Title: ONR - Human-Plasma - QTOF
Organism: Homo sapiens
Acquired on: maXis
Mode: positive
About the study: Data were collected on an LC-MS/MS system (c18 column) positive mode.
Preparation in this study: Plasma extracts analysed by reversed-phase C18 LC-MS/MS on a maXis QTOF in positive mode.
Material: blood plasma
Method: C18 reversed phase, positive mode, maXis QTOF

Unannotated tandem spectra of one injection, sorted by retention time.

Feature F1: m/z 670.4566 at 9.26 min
[137.058,6]|[283.266,6]|[311.297,22]|[312.301,9]|[667.446,6]|[668.623,9]|[670.461,100]

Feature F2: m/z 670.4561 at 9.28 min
[117.092,3]|[253.106,2]|[283.263,3]|[311.296,6]|[312.302,3]|[392.305,2]|[607.396,2]|[667.419,2]
[670.456,100]

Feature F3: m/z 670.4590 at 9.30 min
[137.058,1]|[181.085,1]|[283.260,2]|[311.296,6]|[312.301,2]|[666.638,2]|[670.457,100]

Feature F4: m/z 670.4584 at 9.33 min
[95.087,1]|[256.825,1]|[283.265,1]|[311.295,3]|[312.301,1]|[447.306,1]|[505.342,1]|[667.638,1]
[668.360,1]|[670.458,100]

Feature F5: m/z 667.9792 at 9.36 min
[117.092,16]|[153.006,11]|[283.264,29]|[311.293,100]|[443.202,11]|[505.334,12]|[568.848,14]|[607.403,11]
[665.421,20]

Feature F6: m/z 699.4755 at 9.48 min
[80.949,4]|[184.074,5]|[311.293,4]|[429.213,3]|[699.477,100]

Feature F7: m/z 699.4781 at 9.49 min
[107.971,2]|[117.094,2]|[181.085,4]|[184.891,4]|[209.079,2]|[311.293,3]|[587.338,2]|[661.466,2]
[663.445,2]|[699.476,100]

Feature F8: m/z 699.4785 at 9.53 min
[109.102,1]|[117.096,1]|[123.042,3]|[125.022,1]|[137.059,2]|[193.086,2]|[197.081,2]|[221.118,1]
[253.105,2]|[311.298,1]|[329.247,1]|[341.162,2]|[505.326,1]|[563.393,1]|[621.416,1]|[661.438,1]
[662.440,2]|[696.476,2]|[697.331,2]|[697.474,1]|[699.478,100]

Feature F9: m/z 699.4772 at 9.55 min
[157.103,1]|[181.085,1]|[311.297,1]|[323.108,1]|[323.148,1]|[622.425,1]|[661.439,1]|[699.478,100]

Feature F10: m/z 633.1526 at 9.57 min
[73.048,2]|[113.061,1]|[139.075,2]|[223.065,4]|[224.063,3]|[225.058,3]|[227.043,2]|[267.120,1]
[268.997,2]|[283.049,4]|[285.011,3]|[287.009,4]|[299.059,4]|[300.067,2]|[301.061,3]|[302.063,1]
[311.299,1]|[329.161,2]|[342.017,1]|[347.980,1]|[355.070,5]|[356.074,4]|[357.068,12]|[358.076,2]
[361.025,3]|[372.104,2]|[373.100,1]|[376.081,1]|[631.445,2]|[633.151,100]

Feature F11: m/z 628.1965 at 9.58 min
[73.047,10]|[75.045,4]|[149.048,8]|[167.058,4]|[181.083,4]|[207.033,8]|[223.066,45]|[224.064,16]
[225.043,19]|[267.003,9]|[267.997,4]|[281.053,18]|[282.050,6]|[283.039,4]|[285.011,38]|[286.014,14]
[287.013,6]|[297.080,6]|[299.062,34]|[300.063,23]|[301.060,9]|[331.102,4]|[341.017,9]|[355.072,100]
[356.073,41]|[357.067,18]|[359.032,22]|[360.035,9]|[361.032,5]|[371.101,23]|[372.102,6]|[375.074,5]
[429.093,11]|[430.092,6]|[573.377,4]|[625.038,5]

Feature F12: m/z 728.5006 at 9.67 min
[80.948,7]|[123.044,5]|[181.086,5]|[342.770,5]|[685.436,6]|[725.403,6]|[728.501,100]

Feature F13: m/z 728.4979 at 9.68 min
[369.191,3]|[686.438,4]|[728.498,100]

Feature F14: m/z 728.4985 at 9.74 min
[309.170,2]|[728.498,100]

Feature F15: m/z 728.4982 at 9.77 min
[96.922,2]|[137.059,2]|[284.820,2]|[413.267,2]|[728.497,100]

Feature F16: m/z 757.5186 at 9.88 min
[80.951,4]|[184.074,17]|[197.082,5]|[253.108,4]|[284.819,5]|[757.518,100]

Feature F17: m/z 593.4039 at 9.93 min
[80.950,8]|[123.043,4]|[140.068,3]|[171.099,4]|[175.035,4]|[177.092,3]|[197.080,4]|[211.095,25]
[239.241,4]|[249.107,3]|[269.245,6]|[284.814,3]|[310.310,12]|[337.164,9]|[383.318,17]|[384.329,3]
[405.296,4]|[483.367,3]|[505.351,7]|[591.366,3]|[593.400,100]

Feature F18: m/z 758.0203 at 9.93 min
[80.950,2]|[184.073,4]|[209.078,2]|[211.094,3]|[284.809,2]|[309.134,2]|[593.411,4]|[594.404,3]
[756.485,3]|[758.022,100]

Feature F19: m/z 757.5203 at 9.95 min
[123.044,2]|[124.999,2]|[137.059,2]|[184.075,4]|[342.770,2]|[447.296,2]|[593.408,2]|[757.518,100]

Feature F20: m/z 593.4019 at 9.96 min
[123.045,6]|[171.108,7]|[196.865,5]|[197.076,5]|[211.095,18]|[237.112,5]|[310.313,5]|[337.168,10]
[338.165,7]|[383.315,15]|[384.338,5]|[505.346,9]|[506.358,7]|[590.440,6]|[593.404,100]

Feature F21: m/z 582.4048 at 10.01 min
[123.043,3]|[183.062,3]|[184.888,3]|[209.080,4]|[311.150,2]|[341.155,3]|[578.659,3]|[579.667,8]
[580.671,4]|[582.404,100]

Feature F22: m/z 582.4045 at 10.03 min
[80.949,2]|[123.040,2]|[184.888,3]|[195.102,2]|[197.078,2]|[255.231,2]|[271.117,2]|[279.119,2]
[284.817,2]|[443.318,3]|[579.364,2]|[579.664,5]|[580.603,2]|[582.404,100]

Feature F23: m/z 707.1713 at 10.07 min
[209.078,1]|[223.067,5]|[224.062,3]|[225.062,3]|[253.101,1]|[267.001,1]|[268.000,1]|[268.995,2]
[281.050,1]|[283.052,1]|[285.010,1]|[286.015,1]|[287.009,2]|[288.010,1]|[299.064,2]|[300.067,4]
[301.060,3]|[341.020,1]|[342.016,1]|[342.778,1]|[343.015,1]|[355.072,4]|[356.072,7]|[357.066,7]
[358.063,1]|[359.030,4]|[359.067,2]|[360.031,2]|[361.029,3]|[371.093,1]|[373.106,2]|[429.093,1]
[430.084,2]|[431.091,2]|[705.521,1]|[707.170,100]

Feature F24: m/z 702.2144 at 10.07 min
[73.047,6]|[123.043,4]|[147.066,4]|[149.045,6]|[167.054,5]|[207.032,5]|[223.064,39]|[224.067,8]
[225.043,17]|[239.095,4]|[266.999,9]|[281.050,24]|[282.055,8]|[283.050,6]|[285.011,24]|[287.008,6]
[297.084,9]|[299.063,35]|[300.065,10]|[341.020,14]|[342.020,3]|[343.022,4]|[355.072,100]|[356.072,35]
[357.069,27]|[358.070,4]|[359.029,35]|[360.034,9]|[361.030,9]|[371.102,27]|[372.101,5]|[373.093,5]
[429.089,29]|[430.094,7]|[431.083,7]|[445.120,7]

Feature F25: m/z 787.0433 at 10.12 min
[123.040,8]|[124.090,4]|[184.075,15]|[209.081,4]|[257.096,3]|[271.119,4]|[284.812,4]|[302.826,3]
[342.771,3]|[395.175,3]|[787.042,100]

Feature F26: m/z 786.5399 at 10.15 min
[184.075,11]|[197.080,4]|[221.115,2]|[284.816,8]|[785.034,3]|[786.540,100]

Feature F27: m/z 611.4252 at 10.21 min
[181.085,2]|[184.890,3]|[217.108,2]|[223.091,3]|[235.131,3]|[237.110,2]|[265.106,2]|[283.262,5]
[284.812,2]|[295.118,2]|[355.074,3]|[608.420,2]|[608.461,2]|[611.426,100]

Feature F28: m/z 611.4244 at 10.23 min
[137.059,2]|[181.090,2]|[283.263,5]|[355.066,2]|[609.360,3]|[611.425,100]

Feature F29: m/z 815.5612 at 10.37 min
[184.889,4]|[283.119,4]|[815.560,100]

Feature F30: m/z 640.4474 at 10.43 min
[123.039,2]|[137.058,2]|[181.085,3]|[196.104,2]|[283.262,7]|[295.150,2]|[311.295,6]|[313.158,2]
[637.451,2]|[638.607,2]|[640.446,100]

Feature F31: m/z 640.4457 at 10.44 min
[80.947,2]|[161.097,2]|[179.070,2]|[181.081,2]|[193.082,1]|[197.078,2]|[207.098,1]|[251.131,2]
[267.124,2]|[283.266,8]|[284.269,2]|[284.811,3]|[309.138,2]|[311.295,9]|[312.300,2]|[415.202,2]
[640.446,100]

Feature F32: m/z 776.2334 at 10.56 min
[149.048,16]|[167.056,8]|[197.082,6]|[223.063,55]|[224.062,11]|[225.047,15]|[251.088,6]|[255.128,7]
[267.000,13]|[281.054,26]|[282.052,12]|[284.812,9]|[285.013,21]|[286.008,7]|[297.081,22]|[298.084,6]
[299.062,52]|[300.059,12]|[301.062,14]|[341.019,20]|[342.021,9]|[344.977,7]|[355.071,100]|[356.072,50]
[357.071,29]|[358.069,9]|[359.029,33]|[360.028,9]|[361.029,11]|[371.102,43]|[372.101,10]|[373.099,16]
[409.221,7]|[429.088,31]|[430.091,19]|[445.118,13]

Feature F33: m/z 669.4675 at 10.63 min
[123.044,4]|[123.079,2]|[181.085,2]|[183.065,3]|[197.081,2]|[211.094,3]|[221.119,3]|[283.265,3]
[285.811,2]|[311.295,13]|[312.293,4]|[344.772,2]|[345.159,2]|[359.019,2]|[398.185,2]|[447.354,2]
[669.467,100]

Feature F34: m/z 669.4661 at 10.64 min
[111.116,2]|[123.041,3]|[181.083,3]|[193.082,2]|[311.143,2]|[311.295,12]|[323.141,2]|[329.168,2]
[337.162,2]|[669.467,100]

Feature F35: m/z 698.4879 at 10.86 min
[95.085,2]|[123.043,7]|[137.056,4]|[181.084,3]|[190.902,4]|[197.081,3]|[209.081,4]|[223.098,3]
[237.110,4]|[293.139,3]|[310.127,2]|[365.196,3]|[698.489,100]

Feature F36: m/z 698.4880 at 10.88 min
[123.044,6]|[179.067,2]|[181.081,4]|[190.899,2]|[193.089,2]|[195.065,4]|[197.079,5]|[223.089,4]
[227.128,3]|[237.110,5]|[265.100,2]|[271.116,3]|[281.133,3]|[293.132,3]|[295.119,3]|[339.157,2]
[355.078,2]|[381.182,3]|[531.252,2]|[641.347,3]|[698.488,100]

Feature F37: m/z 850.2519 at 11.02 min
[73.047,4]|[123.041,4]|[149.047,6]|[221.084,4]|[223.065,17]|[224.068,6]|[225.045,5]|[266.999,12]
[268.006,4]|[281.051,15]|[281.139,4]|[282.047,6]|[285.009,14]|[286.015,8]|[287.010,4]|[297.085,5]
[299.064,29]|[300.061,7]|[301.065,6]|[341.019,12]|[342.022,5]|[355.071,100]|[356.073,38]|[357.068,25]
[357.148,4]|[359.030,33]|[360.030,14]|[361.030,4]|[371.104,40]|[372.102,15]|[373.099,6]|[429.088,18]
[430.089,4]|[431.091,9]|[445.123,10]|[446.120,6]

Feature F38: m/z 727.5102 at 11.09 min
[181.084,7]|[195.100,4]|[195.137,4]|[197.082,5]|[221.119,4]|[223.102,3]|[239.124,4]|[252.131,5]
[253.107,5]|[271.116,4]|[283.118,3]|[325.129,3]|[329.160,7]|[369.184,3]|[685.444,9]|[686.437,7]
[727.508,100]

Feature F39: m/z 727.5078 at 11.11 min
[123.042,8]|[123.078,4]|[137.058,4]|[181.086,3]|[197.079,4]|[209.077,5]|[211.097,3]|[225.072,4]
[226.042,3]|[251.124,5]|[255.132,3]|[265.103,4]|[279.129,3]|[283.120,4]|[293.176,3]|[295.116,4]
[329.156,6]|[379.184,3]|[397.185,3]|[685.438,8]|[686.458,7]|[727.508,100]

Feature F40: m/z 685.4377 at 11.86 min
[209.080,1]|[685.438,100]
